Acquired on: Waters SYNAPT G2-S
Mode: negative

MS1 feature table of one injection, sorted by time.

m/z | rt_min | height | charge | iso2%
800.543 | 10.60 | 1.9e3 | - | -
532.340 | 10.60 | 1.5e3 | - | -
859.478 | 10.60 | 7.1e2 | - | -
918.429 | 10.60 | 6.5e2 | - | -
1031.441 | 10.60 | 6.3e2 | - | -
876.531 | 10.60 | 5.8e2 | - | -
399.186 | 10.60 | 4.9e2 | - | -
342.265 | 10.62 | 1.4e3 | - | -
918.536 | 10.62 | 1.4e3 | - | -
935.510 | 10.62 | 1.3e3 | - | -
907.530 | 10.62 | 1.2e3 | - | -
894.495 | 10.62 | 8.9e2 | - | -
692.376 | 10.62 | 6.4e2 | - | -
538.313 | 10.62 | 5.9e2 | - | -
982.446 | 10.62 | 5.2e2 | - | -
899.522 | 10.65 | 1.8e3 | 1 | -
845.426 | 10.65 | 1.6e3 | - | -
892.490 | 10.65 | 1.1e3 | - | -
578.345 | 10.65 | 1.0e3 | - | -
741.524 | 10.65 | 9.6e2 | - | -
648.349 | 10.65 | 9.1e2 | - | -
869.537 | 10.65 | 7.8e2 | - | -
774.418 | 10.65 | 7.6e2 | - | -
889.445 | 10.65 | 7.3e2 | - | -
387.219 | 10.65 | 6.3e2 | - | -
790.595 | 10.65 | 6.1e2 | - | -
886.491 | 10.65 | 5.8e2 | - | -
968.451 | 10.65 | 5.6e2 | 1 | -
494.325 | 10.66 | 3.4e3 | - | -
874.463 | 10.66 | 1.7e3 | 1 | -
791.540 | 10.66 | 8.7e2 | - | -
826.479 | 10.66 | 5.6e2 | - | -
803.474 | 10.66 | 5.3e2 | - | -
492.345 | 10.68 | 3.6e3 | - | -
831.500 | 10.68 | 1.8e3 | - | -
903.548 | 10.68 | 1.6e3 | 1 | -
874.500 | 10.68 | 1.1e3 | - | -
815.485 | 10.68 | 6.4e2 | - | -
853.574 | 10.68 | 6.1e2 | - | -
775.543 | 10.70 | 1.9e3 | - | -
